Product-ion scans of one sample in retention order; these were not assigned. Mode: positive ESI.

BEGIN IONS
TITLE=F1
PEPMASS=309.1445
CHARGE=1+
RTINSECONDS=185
309.1447 999
292.1168 96
291.1337 358
277.1187 129
265.1549 379
263.1390 144
247.1447 266
230.1183 133
202.1228 123
162.0916 87
END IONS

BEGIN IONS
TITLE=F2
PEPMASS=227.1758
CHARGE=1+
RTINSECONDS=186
227.1756 806
209.1653 333
209.0998 61
209.0807 36
167.0703 35
135.0807 32
100.1122 999
83.0860 40
END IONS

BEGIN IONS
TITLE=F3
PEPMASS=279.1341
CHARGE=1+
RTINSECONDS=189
279.1346 221
261.1239 59
147.0918 999
END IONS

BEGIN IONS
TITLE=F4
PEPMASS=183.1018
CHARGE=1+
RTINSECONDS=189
183.1015 670
165.0912 825
155.1068 344
137.0962 650
125.0598 912
123.0805 638
99.0441 999
97.0649 418
95.0856 354
93.0700 324
END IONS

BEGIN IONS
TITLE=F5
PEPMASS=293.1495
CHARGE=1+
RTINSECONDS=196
293.1503 999
276.1234 35
275.1389 182
275.1026 55
261.1237 55
248.1283 31
247.1440 43
154.0500 57
136.0394 35
124.0756 30
END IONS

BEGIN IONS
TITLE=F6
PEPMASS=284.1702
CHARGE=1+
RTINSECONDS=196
267.1438 197
161.0809 56
133.0860 161
117.0546 999
89.0598 168
END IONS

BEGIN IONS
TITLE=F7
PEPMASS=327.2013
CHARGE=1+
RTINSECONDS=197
327.1992 144
177.1125 118
133.0860 584
89.0598 999
END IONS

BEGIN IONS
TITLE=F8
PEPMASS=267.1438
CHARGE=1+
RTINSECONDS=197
161.0811 34
133.0860 123
117.0547 999
89.0598 192
END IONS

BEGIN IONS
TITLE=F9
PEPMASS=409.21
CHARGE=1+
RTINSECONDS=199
409.2045 999
392.1396 24
391.1940 779
391.1473 82
377.1346 26
373.1328 39
345.1378 30
327.1237 26
208.1184 24
184.0965 40
END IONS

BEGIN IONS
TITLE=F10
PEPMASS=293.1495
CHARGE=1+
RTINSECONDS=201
293.1503 999
276.1230 45
275.1390 401
275.1045 36
261.1237 79
258.1132 35
257.1295 30
247.1440 42
229.1358 30
138.0916 36
END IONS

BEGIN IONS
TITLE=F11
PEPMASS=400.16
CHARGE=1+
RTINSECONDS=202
400.1583 490
383.1348 690
365.1237 999
347.1129 833
337.1285 419
319.1179 653
301.1071 497
273.1124 322
255.1009 336
87.0443 469
END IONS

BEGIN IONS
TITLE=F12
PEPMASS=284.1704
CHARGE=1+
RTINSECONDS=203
267.1442 235
161.0810 70
133.0861 170
117.0547 999
103.0756 39
103.0390 34
89.0598 190
87.0442 32
END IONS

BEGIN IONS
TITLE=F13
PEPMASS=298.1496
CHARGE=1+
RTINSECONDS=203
281.1230 45
235.1177 47
223.1180 80
161.0811 52
117.0547 999
103.0755 188
103.0391 162
87.0442 73
END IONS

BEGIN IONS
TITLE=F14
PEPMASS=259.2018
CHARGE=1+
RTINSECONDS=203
259.2021 999
242.1753 843
227.1757 66
192.1020 40
146.1177 426
129.0911 186
129.0184 35
114.0915 668
100.0758 78
96.0808 52
END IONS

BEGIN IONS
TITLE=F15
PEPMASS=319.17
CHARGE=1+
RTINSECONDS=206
319.1717 999
301.1536 22
301.1173 28
287.1387 16
287.1028 73
273.0876 50
255.0975 14
255.0768 389
185.0968 14
129.0184 18
END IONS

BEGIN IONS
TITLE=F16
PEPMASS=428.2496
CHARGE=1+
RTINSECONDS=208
411.2225 799
393.1145 237
155.0705 331
133.0861 497
125.0600 149
111.0442 432
99.0442 518
89.0599 999
87.0442 545
83.0493 182
END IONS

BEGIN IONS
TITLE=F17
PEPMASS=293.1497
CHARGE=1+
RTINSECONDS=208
293.1501 999
276.1235 31
275.1392 383
261.1239 92
257.1294 51
249.1598 53
248.1283 30
247.1452 115
233.1320 31
231.1500 53
END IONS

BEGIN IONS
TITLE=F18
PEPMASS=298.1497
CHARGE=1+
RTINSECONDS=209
281.1227 47
280.1190 40
248.0915 44
235.1176 50
223.1180 91
161.0811 51
117.0547 999
103.0755 188
103.0391 152
END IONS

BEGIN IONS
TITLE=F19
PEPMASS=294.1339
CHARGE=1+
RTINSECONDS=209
294.1335 719
276.1228 999
258.1111 38
248.1274 112
230.1178 198
202.1227 34
138.1279 30
END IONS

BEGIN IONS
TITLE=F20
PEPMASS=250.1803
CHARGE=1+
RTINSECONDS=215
250.1803 999
232.1331 20
158.1178 228
91.0543 480
END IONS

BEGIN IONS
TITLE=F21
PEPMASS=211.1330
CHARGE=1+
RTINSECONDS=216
194.1178 83
169.1224 277
153.0911 248
151.1120 136
135.0806 160
109.0649 277
99.0442 999
95.0858 91
95.0492 539
93.0700 93
END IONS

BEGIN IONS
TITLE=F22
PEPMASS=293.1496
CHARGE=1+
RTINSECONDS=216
293.1503 999
276.1234 49
275.1398 224
261.1237 84
248.1282 107
247.1436 64
243.1143 33
230.1179 38
202.1231 39
138.0914 62
END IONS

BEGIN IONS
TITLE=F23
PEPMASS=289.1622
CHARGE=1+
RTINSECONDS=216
289.1614 999
271.1078 29
257.1287 375
229.1344 38
176.0924 14
END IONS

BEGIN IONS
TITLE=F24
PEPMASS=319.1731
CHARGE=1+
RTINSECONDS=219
319.1720 999
301.1531 18
301.1170 24
287.1381 11
287.1029 13
273.1178 15
216.1024 10
199.1120 9
187.1122 10
129.0183 13
END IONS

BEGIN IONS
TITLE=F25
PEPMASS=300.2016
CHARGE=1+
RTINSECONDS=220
237.1334 74
219.1230 285
131.0704 196
87.0442 999
END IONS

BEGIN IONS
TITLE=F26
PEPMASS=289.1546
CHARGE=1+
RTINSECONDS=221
257.1287 999
229.1344 87
END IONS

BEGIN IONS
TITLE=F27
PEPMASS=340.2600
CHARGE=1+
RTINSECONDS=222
340.2599 898
322.2490 999
227.1756 219
226.1916 61
209.1651 505
114.0914 219
113.1074 104
96.0808 215
END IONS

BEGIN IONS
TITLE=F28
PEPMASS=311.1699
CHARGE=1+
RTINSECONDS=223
161.0812 46
133.0860 111
117.0547 999
89.0598 280
87.0442 33
END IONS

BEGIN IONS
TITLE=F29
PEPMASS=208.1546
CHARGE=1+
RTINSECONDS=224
191.0354 206
190.1228 999
190.0856 85
176.1068 97
164.1072 650
162.0551 70
143.9971 156
125.9862 125
102.9705 70
84.9599 441
END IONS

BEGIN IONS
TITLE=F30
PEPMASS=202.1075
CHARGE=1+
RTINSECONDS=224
202.1082 103
170.0814 314
160.0971 694
156.0657 106
142.0865 999
128.0707 266
114.0551 117
100.0758 117
100.0394 187
96.0445 131
END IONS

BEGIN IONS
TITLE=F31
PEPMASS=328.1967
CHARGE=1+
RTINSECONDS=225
311.1698 165
177.1123 55
161.0810 74
133.0860 154
117.0547 999
89.0598 257
END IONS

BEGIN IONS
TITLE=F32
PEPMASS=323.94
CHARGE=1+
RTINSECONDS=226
323.9417 855
307.1263 49
306.1345 101
306.0977 57
278.8837 999
257.1021 110
215.0907 66
199.9655 163
197.9677 184
155.0704 97
END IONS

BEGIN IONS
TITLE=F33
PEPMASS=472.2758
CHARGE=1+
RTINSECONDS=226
455.2491 786
305.1594 122
155.0704 304
151.0966 138
133.0861 655
111.0442 368
99.0442 470
89.0598 999
87.0442 544
83.0493 152
END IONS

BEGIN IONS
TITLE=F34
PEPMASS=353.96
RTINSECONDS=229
353.9565 666
335.9457 110
287.9784 342
271.9836 999
259.9837 72
215.9941 65
END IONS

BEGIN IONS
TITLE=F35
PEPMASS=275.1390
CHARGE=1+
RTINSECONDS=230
275.1396 999
258.1129 132
257.1259 45
215.1065 91
214.1232 101
147.0803 63
132.1024 58
123.0805 67
107.0859 64
105.0700 48
END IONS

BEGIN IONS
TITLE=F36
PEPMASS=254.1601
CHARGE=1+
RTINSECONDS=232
237.1335 108
117.0547 999
103.0755 523
END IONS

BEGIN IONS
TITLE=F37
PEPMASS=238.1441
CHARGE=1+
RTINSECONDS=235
238.1439 999
206.1178 642
191.0940 23
164.1069 26
150.0915 330
89.0598 34
87.0442 140
END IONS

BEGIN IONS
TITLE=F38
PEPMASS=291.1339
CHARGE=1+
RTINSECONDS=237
291.1339 999
274.1074 176
273.1237 348
247.1447 65
246.1125 109
245.1288 929
230.1211 47
228.1022 65
200.1073 61
124.0758 381
END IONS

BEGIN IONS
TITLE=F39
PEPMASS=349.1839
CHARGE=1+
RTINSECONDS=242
349.1811 999
331.1629 69
331.1258 85
317.1503 53
317.1128 70
303.1269 50
285.1488 52
257.1159 49
169.1005 47
75.0445 43
END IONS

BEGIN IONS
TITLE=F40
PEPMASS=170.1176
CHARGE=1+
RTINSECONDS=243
170.1176 966
153.0911 214
142.1228 329
135.0805 448
125.0962 942
124.1121 470
107.0856 938
97.1012 999
83.0857 538
79.0544 396
END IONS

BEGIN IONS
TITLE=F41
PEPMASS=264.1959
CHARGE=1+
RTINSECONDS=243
264.1959 999
246.1111 21
220.2061 39
167.1069 56
149.0964 59
124.1122 105
123.1168 40
121.1013 216
107.0856 69
98.0965 63
END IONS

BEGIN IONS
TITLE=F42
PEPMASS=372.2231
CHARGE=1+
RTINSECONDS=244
355.1967 123
177.1123 60
161.0810 107
133.0860 225
117.0547 999
89.0598 306
END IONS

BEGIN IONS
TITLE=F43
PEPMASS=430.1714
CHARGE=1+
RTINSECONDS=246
413.1454 459
395.1331 999
377.1614 318
377.1232 697
367.1392 458
349.1286 652
331.1178 551
303.1223 354
289.1069 304
87.0443 428
END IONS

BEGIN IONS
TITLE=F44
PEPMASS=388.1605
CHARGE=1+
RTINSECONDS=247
371.1342 322
353.1232 999
335.1496 359
335.1124 543
325.1286 501
307.1178 619
293.1024 381
289.1069 469
117.0547 394
87.0441 490
END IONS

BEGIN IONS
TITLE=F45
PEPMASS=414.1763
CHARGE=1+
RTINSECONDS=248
397.1535 531
379.1396 999
379.1007 387
361.1287 709
351.1455 373
333.1337 607
315.1227 527
301.1071 320
287.1283 321
117.0546 586
END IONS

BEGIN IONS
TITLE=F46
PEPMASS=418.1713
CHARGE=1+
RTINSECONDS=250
383.1340 999
365.1233 860
355.1398 366
351.1080 321
347.1125 333
337.1283 737
323.1130 379
319.1176 442
305.1022 491
291.1225 445
END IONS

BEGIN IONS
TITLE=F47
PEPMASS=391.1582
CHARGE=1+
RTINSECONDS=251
391.1573 999
333.1522 310
149.0234 14
END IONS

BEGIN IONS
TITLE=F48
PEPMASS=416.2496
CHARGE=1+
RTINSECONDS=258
399.2227 73
177.1123 65
161.0810 106
133.0860 230
117.0546 999
89.0598 314
87.0442 32
END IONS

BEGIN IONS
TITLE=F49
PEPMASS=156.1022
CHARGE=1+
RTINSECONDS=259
156.1021 178
128.1072 999
114.0551 42
END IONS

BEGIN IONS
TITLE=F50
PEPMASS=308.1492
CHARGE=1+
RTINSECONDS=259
308.1492 794
290.1388 999
276.1228 141
262.1437 105
258.1125 69
230.1178 265
202.1227 36
END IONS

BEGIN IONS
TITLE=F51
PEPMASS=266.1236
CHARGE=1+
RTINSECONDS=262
203.0915 208
185.0810 694
157.0133 36
147.0289 61
129.0183 999
111.0077 35
END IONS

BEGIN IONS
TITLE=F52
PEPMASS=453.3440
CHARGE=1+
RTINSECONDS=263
453.3441 999
435.3336 695
322.2491 361
228.1596 92
227.1758 49
226.1917 100
209.1651 366
114.0915 311
113.1074 67
96.0809 117
END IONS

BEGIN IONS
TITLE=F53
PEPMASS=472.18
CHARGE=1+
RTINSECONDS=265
455.1536 459
437.1416 999
419.1275 906
391.1393 826
377.1227 563
373.1259 562
359.1129 622
327.1234 485
313.1062 437
87.0442 712
END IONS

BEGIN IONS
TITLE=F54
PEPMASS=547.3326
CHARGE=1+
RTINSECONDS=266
177.1123 125
133.0861 571
131.0705 34
89.0598 999
87.0442 116
END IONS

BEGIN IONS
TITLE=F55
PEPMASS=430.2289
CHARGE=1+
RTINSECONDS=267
363.2021 33
161.0811 108
147.0654 49
143.0704 31
133.0861 66
117.0547 999
103.0755 82
103.0391 459
89.0598 95
87.0442 96
END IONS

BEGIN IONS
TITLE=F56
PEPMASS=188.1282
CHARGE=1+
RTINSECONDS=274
174.1127 423
157.0861 200
156.1021 999
139.0755 934
138.0914 155
128.1071 383
111.0805 593
110.0966 63
86.0966 136
83.0857 580
END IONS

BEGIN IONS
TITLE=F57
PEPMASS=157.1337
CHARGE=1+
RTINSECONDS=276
157.1337 999
100.1121 114
83.0857 171
75.0556 517
END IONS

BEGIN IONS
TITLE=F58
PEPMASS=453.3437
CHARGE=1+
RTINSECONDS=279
453.3439 999
435.3333 339
336.2281 91
326.2802 47
226.1916 98
210.1490 234
209.1650 274
182.1541 81
139.0867 31
100.1121 255
END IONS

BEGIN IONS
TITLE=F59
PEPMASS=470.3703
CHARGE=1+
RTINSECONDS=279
453.3440 999
435.3334 258
336.2283 63
326.2802 35
226.1916 63
210.1490 151
209.1651 176
182.1540 38
100.1121 132
END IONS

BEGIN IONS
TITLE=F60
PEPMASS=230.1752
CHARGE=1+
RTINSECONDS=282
230.1751 373
174.1125 999
130.1227 326
112.1121 283
END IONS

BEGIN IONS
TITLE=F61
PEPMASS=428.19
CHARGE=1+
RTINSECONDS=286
411.1728 494
393.1557 999
393.1161 548
375.1445 936
365.1603 391
347.1495 683
329.1387 687
315.1229 491
301.1436 411
287.1281 419
END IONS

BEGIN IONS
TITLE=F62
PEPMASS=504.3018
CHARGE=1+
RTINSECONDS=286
487.2728 44
177.1124 79
161.0811 115
133.0860 280
117.0547 999
89.0598 387
87.0442 49
END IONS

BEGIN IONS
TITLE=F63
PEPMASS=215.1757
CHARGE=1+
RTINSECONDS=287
198.1490 999
197.0813 57
170.1541 618
155.0704 213
128.0708 65
111.0441 59
100.0758 57
95.0493 73
88.1123 72
85.0649 67
END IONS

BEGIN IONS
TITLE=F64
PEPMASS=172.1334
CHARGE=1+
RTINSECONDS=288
172.1334 243
140.1071 153
123.0805 430
122.0965 35
120.0810 43
98.0965 102
97.1013 39
95.0856 999
81.0701 221
79.0544 53
END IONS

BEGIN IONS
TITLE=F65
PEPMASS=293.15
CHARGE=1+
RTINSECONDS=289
293.1460 756
275.1310 281
247.1437 405
230.1175 362
188.1069 533
137.0599 999
130.0501 443
122.0964 335
109.0650 274
105.0700 351
END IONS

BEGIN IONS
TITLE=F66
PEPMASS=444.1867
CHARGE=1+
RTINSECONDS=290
409.1497 235
391.1386 176
363.1441 161
331.1179 122
133.0860 239
131.0703 137
117.0547 145
113.0599 164
89.0598 369
87.0442 999
END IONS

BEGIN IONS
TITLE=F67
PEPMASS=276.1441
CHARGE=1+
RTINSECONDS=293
202.0710 51
184.0606 101
174.0763 123
166.0499 50
156.0656 999
129.0183 50
114.0550 102
END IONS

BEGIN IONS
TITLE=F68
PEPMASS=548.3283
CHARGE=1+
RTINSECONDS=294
177.1123 73
161.0810 104
133.0860 265
117.0547 999
89.0598 397
87.0442 68
END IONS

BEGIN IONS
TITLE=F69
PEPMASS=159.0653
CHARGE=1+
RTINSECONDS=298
159.0655 999
131.0854 47
127.0753 23
117.0547 169
116.9859 29
99.0804 67
99.0442 102
98.9753 36
85.0651 50
81.0701 70
END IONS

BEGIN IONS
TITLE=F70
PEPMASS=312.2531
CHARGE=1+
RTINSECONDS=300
312.2514 215
295.1175 94
294.2424 485
294.1345 105
276.2321 511
186.1490 999
168.1384 167
161.0812 81
117.0911 273
117.0547 982
END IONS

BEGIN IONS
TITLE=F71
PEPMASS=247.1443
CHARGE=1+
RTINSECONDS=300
247.1452 810
230.1178 335
212.1075 93
202.1228 999
187.1120 81
176.1073 72
174.1276 124
174.0915 124
159.1168 69
147.0554 94
END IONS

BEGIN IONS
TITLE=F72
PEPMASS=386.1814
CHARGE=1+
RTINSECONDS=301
369.1570 388
351.1449 784
333.1344 489
323.1502 330
305.1391 472
291.1240 258
287.1290 315
273.1136 261
259.1331 209
117.0547 999
END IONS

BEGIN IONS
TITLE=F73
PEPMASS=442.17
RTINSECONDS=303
407.1714 929
407.1326 999
389.1631 785
389.1147 448
379.1352 473
361.1654 622
361.1277 713
343.1546 569
329.1338 439
301.1431 426
END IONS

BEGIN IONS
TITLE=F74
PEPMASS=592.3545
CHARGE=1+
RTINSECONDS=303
177.1122 89
161.0812 90
133.0860 311
131.0703 36
117.0547 999
89.0598 500
87.0442 146
END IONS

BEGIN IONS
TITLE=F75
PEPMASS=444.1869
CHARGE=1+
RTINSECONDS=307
409.1489 321
391.1351 245
377.1215 157
363.1447 219
349.1288 163
133.0861 563
113.0599 243
101.0599 999
89.0599 814
87.0443 208
END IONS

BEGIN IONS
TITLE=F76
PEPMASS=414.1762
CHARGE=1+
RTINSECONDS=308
397.1478 564
379.1787 495
379.1390 999
361.1659 528
361.1279 593
351.1449 476
333.1335 624
319.1182 417
127.0755 450
117.0548 877
END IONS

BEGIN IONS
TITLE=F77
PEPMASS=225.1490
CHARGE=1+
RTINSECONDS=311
225.1481 338
207.1383 999
183.1381 173
167.1069 217
123.1170 604
123.0806 185
109.0650 173
107.0857 225
99.0442 417
85.0286 903
END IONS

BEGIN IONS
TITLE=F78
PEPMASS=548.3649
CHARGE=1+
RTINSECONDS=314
531.3382 218
283.1754 54
187.1332 193
177.1125 185
143.1069 229
133.0862 683
99.0806 380
89.0599 999
87.0443 186
81.0702 172
END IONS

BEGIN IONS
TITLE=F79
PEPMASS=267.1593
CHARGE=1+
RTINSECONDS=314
267.1606 433
249.1485 303
231.1383 154
209.1177 999
207.1016 117
191.1070 185
189.1276 125
167.1069 197
149.0965 173
121.1013 151
END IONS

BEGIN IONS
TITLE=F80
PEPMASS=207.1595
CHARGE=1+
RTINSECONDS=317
151.0968 91
149.0236 31
145.1226 37
133.0861 145
101.0963 130
89.0599 999
83.0858 60
END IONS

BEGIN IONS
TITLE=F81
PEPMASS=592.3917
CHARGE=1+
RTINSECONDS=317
575.3642 227
371.2284 78
187.1332 157
177.1124 191
133.0862 595
107.0705 48
99.0806 312
89.0599 999
87.0443 169
81.0702 106
END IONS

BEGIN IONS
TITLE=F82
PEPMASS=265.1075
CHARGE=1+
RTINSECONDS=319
265.1073 309
247.1328 32
233.0953 53
207.0656 305
205.1226 33
189.0552 40
161.0602 53
149.0237 999
145.1017 35
143.0495 34
END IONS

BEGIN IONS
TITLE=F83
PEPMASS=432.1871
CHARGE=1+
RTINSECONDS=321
397.1477 999
383.1332 683
379.1370 789
369.1539 554
365.1223 691
351.1447 762
337.1286 826
333.1335 586
319.1184 834
277.1075 531
END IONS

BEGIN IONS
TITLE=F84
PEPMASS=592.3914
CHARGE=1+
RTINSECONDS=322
575.3646 187
239.1494 61
187.1332 197
177.1125 202
143.1070 188
133.0862 748
99.0806 359
89.0599 999
87.0443 180
81.0702 135
END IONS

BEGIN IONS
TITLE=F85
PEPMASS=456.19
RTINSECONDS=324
439.1551 593
421.1902 587
421.1437 999
403.1826 649
403.1285 635
393.1519 557
375.1422 779
361.1270 662
357.1707 559
343.1176 753
END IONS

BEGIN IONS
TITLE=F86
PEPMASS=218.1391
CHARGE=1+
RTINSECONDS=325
201.1124 222
187.0968 97
183.1019 186
169.0862 109
155.1068 296
151.0756 999
141.0912 46
123.0806 239
95.0857 94
END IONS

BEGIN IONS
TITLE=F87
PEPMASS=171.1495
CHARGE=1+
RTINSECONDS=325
171.1494 999
100.1122 248
89.0711 360
83.0858 126
END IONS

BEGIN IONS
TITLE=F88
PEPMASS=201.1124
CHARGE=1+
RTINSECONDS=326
183.1020 164
169.0863 198
155.1069 242
151.0756 973
141.0912 207
123.0806 999
109.0650 113
105.0701 76
95.0857 414
81.0702 153
END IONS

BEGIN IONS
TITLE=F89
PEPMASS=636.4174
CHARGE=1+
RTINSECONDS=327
619.3909 162
327.2014 38
177.1123 208
143.1068 47
133.0860 748
131.0704 52
99.0805 225
89.0598 999
87.0442 152
81.0701 49
END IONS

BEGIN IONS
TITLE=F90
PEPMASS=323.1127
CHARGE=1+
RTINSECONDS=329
323.1116 124
305.1395 91
263.0920 78
203.0550 197
185.0448 157
165.0550 107
157.0498 630
129.0547 373
125.0234 110
97.0286 999
END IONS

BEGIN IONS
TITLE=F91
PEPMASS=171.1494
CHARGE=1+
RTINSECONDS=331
171.1492 999
89.0710 728
83.0856 116
END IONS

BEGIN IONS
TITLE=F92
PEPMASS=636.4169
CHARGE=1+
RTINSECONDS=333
619.3906 91
231.1594 102
187.1331 52
177.1123 193
143.1068 107
133.0860 919
99.0805 188
89.0598 999
87.0442 142
81.0701 75
END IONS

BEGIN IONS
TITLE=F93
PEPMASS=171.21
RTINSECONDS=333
89.0710 999
83.0857 167
END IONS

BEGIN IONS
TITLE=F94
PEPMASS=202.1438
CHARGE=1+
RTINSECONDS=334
170.1177 999
153.0911 209
152.1071 92
142.1228 130
135.0805 244
125.0962 465
124.1122 83
107.0856 270
97.1013 307
83.0857 91
END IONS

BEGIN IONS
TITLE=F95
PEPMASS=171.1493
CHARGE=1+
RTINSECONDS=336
171.1493 999
89.0710 701
83.0857 107
END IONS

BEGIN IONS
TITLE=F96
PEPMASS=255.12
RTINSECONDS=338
255.1217 102
173.0856 999
103.0325 43
END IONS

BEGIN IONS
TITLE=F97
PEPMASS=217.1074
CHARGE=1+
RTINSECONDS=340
185.0810 60
143.0340 279
129.0183 999
119.0340 144
111.0077 30
101.0234 146
END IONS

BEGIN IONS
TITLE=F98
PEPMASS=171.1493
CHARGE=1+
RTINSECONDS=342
171.1492 999
89.0710 680
83.0857 107
END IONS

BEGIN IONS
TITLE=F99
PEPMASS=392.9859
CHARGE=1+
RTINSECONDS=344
392.9860 837
375.1412 42
360.0060 135
329.1397 31
227.0072 999
225.9995 298
198.0043 508
101.0599 132
88.0216 46
END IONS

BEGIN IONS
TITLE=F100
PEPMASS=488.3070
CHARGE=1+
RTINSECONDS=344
471.2802 198
177.1124 131
161.0811 73
143.1069 60
133.0860 477
117.0547 999
99.0805 314
89.0598 589
87.0442 80
81.0701 75
END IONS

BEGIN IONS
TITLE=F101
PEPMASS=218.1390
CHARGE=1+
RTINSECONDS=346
201.1123 152
187.0967 92
183.1018 249
169.0861 62
151.0755 999
141.0912 44
133.0499 40
123.0805 314
105.0700 46
95.0856 60
END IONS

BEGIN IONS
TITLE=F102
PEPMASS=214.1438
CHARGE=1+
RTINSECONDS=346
214.1437 155
182.1176 999
115.0390 345
100.1121 101
100.0393 589
87.0441 36
83.0857 112
END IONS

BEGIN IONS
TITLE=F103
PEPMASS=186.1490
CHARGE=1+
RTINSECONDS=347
186.1490 999
154.1228 334
137.0962 904
136.1122 81
134.0965 139
119.0856 480
109.1013 742
95.0856 682
93.0700 205
91.0543 209
END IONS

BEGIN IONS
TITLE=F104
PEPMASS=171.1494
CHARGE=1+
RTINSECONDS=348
171.1492 999
89.0710 698
83.0857 116
END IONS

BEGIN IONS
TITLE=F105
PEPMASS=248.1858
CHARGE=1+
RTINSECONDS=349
230.1195 119
199.0972 94
166.1233 120
148.1122 457
131.0704 94
122.0812 122
114.0635 81
113.0598 81
104.0708 999
86.0602 125
END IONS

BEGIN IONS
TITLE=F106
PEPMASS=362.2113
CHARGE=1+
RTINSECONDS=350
257.1860 171
170.1177 458
132.0479 999
88.0394 93
END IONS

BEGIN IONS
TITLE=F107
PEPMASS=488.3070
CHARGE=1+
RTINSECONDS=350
187.1330 198
177.1124 227
171.1018 191
143.1069 373
133.0861 598
117.0547 698
99.0806 391
89.0599 999
87.0442 213
81.0701 362
END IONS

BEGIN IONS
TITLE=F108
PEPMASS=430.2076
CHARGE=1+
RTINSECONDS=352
395.1747 999
395.1320 483
381.1595 478
377.1597 863
363.1446 641
349.1653 577
335.1490 644
331.1547 492
317.1387 688
101.0597 606
END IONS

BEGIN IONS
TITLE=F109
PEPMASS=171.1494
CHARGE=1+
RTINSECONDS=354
171.1493 999
89.0710 701
83.0857 121
END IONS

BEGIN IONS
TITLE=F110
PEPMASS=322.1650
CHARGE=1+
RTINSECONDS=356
322.1654 322
305.1381 999
287.1278 920
269.1173 237
259.1330 383
241.1226 587
223.1121 839
213.1279 201
149.0599 238
93.0700 267
END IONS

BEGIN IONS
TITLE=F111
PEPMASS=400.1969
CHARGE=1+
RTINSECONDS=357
383.1720 425
365.1598 842
351.1446 377
347.1493 471
337.1649 363
333.1337 336
319.1541 495
305.1385 438
133.0860 596
89.0598 999
END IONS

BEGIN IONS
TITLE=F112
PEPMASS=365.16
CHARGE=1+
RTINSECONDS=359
365.1583 999
347.1874 306
347.1492 572
333.1403 288
329.1383 322
301.1442 334
273.1491 289
259.1337 327
199.1118 288
99.0443 546
END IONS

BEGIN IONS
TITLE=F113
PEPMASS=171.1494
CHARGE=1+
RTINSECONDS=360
171.1494 999
89.0711 687
83.0857 132
END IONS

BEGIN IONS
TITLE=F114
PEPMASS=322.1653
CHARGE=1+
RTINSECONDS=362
322.1656 294
305.1386 999
287.1280 828
269.1173 147
259.1333 269
241.1230 394
223.1125 279
213.1276 220
195.1173 182
151.0757 147
END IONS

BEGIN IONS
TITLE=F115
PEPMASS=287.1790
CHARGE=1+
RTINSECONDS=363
287.1795 89
207.1860 628
125.1075 999
83.0858 207
END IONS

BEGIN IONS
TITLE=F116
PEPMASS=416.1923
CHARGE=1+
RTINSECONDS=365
381.1537 999
367.1382 698
363.1828 487
363.1405 498
353.1595 519
349.1284 614
335.1490 627
321.1331 670
303.1230 646
275.1279 475
END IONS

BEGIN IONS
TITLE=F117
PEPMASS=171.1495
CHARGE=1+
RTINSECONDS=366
171.1494 999
89.0711 699
83.0858 120
END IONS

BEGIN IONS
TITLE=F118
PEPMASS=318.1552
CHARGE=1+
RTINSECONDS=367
276.1443 237
258.1338 37
240.1233 36
230.1390 81
202.0712 98
184.0607 219
174.0764 142
166.0501 83
156.0657 999
114.0551 86
END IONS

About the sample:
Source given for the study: environmental samples
Instrument: Q Exactive
Extract: solid-phase extraction (PPL)
Material: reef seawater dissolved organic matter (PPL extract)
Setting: coral reef, Moorea
Dataset: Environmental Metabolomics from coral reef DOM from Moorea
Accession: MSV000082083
